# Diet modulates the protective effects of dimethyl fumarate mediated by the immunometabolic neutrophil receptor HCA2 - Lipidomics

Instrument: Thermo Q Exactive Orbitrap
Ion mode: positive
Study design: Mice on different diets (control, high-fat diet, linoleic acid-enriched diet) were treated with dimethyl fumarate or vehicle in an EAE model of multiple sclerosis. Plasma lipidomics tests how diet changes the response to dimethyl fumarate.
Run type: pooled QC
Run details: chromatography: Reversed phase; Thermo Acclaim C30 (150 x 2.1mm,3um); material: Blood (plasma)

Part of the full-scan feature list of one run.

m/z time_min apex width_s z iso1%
1698.3777 19.48 4.4e6 10 1 129
1015.7131 19.48 6.5e5 14 1 83
1748.3927 19.48 4.5e5 14 1 144
830.7209 19.48 3.7e5 26 - -
852.7125 19.48 2.5e5 18 - -
1000.7953 19.48 2.3e5 15 - -
706.8488 19.48 1.6e5 20 - -
1489.3306 19.52 4.8e6 8 1 101
787.6187 19.52 3.4e6 10 1 56
1672.3631 19.52 3.0e6 9 1 120
969.7709 19.52 2.9e6 13 - -
1515.3470 19.52 1.8e6 8 1 126
1596.3317 19.52 1.2e6 10 1 116
839.6322 19.52 9.0e5 9 - -
1724.3918 19.52 8.0e5 15 1 110
813.6190 19.52 8.0e5 9 - -
740.6194 19.52 7.9e5 8 - -
369.3503 19.52 6.6e5 15 1 36
808.7118 19.52 6.4e5 13 1 51
749.6640 19.52 6.1e5 9 - -
1510.2597 19.52 5.8e5 8 1 119
1618.3977 19.52 4.1e5 8 - -
658.5232 19.52 4.0e5 8 - -
975.6069 19.52 3.8e5 8 - -
796.7256 19.52 3.6e5 13 - -
1001.8019 19.52 2.7e5 21 - -
852.8524 19.52 2.4e5 82 - -
512.9161 19.52 2.3e5 159 - -
838.8362 19.52 2.0e5 49 - -
872.7438 19.52 1.9e5 16 - -
761.6037 19.56 3.7e6 10 1 39
1622.3475 19.56 3.0e6 13 1 115
1463.3147 19.56 2.7e6 10 1 118
493.4236 19.56 2.7e6 10 1 31
577.5173 19.56 1.3e6 10 1 34
781.7012 19.56 7.4e5 10 - -
782.6973 19.56 6.5e5 10 - -
657.5195 19.56 5.7e5 8 - -
1017.5785 19.56 5.6e5 8 - -
1537.2768 19.56 4.5e5 8 - -
949.5933 19.56 4.5e5 8 - -
1485.2478 19.56 4.0e5 8 - -
830.6064 19.56 3.1e5 8 - -
881.6039 19.56 2.6e5 8 - -
566.8877 19.56 2.4e5 132 - -
339.1527 19.56 1.7e5 18 - -
439.3765 19.59 1.8e6 13 1 26
383.3295 19.59 1.8e5 72 - -
1648.3631 19.61 4.3e6 13 1 110
1675.3792 19.61 2.8e6 13 1 55
1572.3323 19.61 2.8e6 11 1 110
856.7367 19.61 1.4e6 16 1 61
1541.3622 19.61 7.1e5 8 1 116
861.6920 19.61 6.4e5 14 1 76
1853.4581 19.61 6.0e5 12 - -
711.5668 19.61 5.6e5 13 1 62
911.7088 19.61 5.3e5 16 1 75
888.7113 19.61 3.7e5 13 - -
706.6117 19.61 3.5e5 15 - -
1619.4022 19.61 3.1e5 8 - -
1643.4099 19.61 3.0e5 8 1 150
862.7436 19.61 2.5e5 34 - -
552.5042 19.61 2.4e5 12 - -
810.5982 19.61 2.3e5 33 - -
716.8773 19.61 2.3e5 84 - -
648.8908 19.61 1.9e5 136 - -
941.6967 19.65 4.4e6 15 1 64
1700.3920 19.65 3.6e6 11 1 93
1726.4097 19.65 3.0e6 12 1 116
903.7420 19.65 2.2e6 12 1 53
1598.3462 19.65 2.0e6 11 1 107
932.7670 19.65 1.9e6 12 1 71
962.7892 19.65 1.6e6 15 1 61
906.7517 19.65 1.5e6 11 1 63
602.5207 19.65 1.5e6 12 - -
924.7803 19.65 1.5e6 12 - -
813.6361 19.65 1.3e6 11 1 51
840.6548 19.65 1.2e6 10 - -
1776.4242 19.65 1.1e6 12 1 125
1750.4056 19.65 1.0e6 18 1 120
920.8646 19.65 8.0e5 10 - -
920.6921 19.65 8.0e5 10 - -
801.6956 19.65 7.6e5 12 1 54
937.7237 19.65 7.6e5 13 1 70
860.7419 19.65 5.2e5 10 - -
1129.6845 19.65 5.1e5 29 - -
1695.4360 19.65 4.8e5 16 - -
1043.7257 19.65 4.8e5 10 - -
834.7311 19.65 3.8e5 16 - -
959.7865 19.65 3.5e5 25 - -
1197.6752 19.65 2.7e5 10 - -
963.7413 19.65 2.3e5 21 - -
1265.6609 19.65 2.2e5 12 - -
1010.7008 19.65 2.2e5 29 - -
1001.7513 19.70 2.9e6 43 1 65
991.7121 19.70 2.6e6 15 1 73
1498.4060 19.70 2.0e6 8 1 133
1879.4737 19.70 1.5e6 16 - -
1365.4222 19.70 8.5e5 11 1 126
605.6035 19.70 1.7e5 15 - -
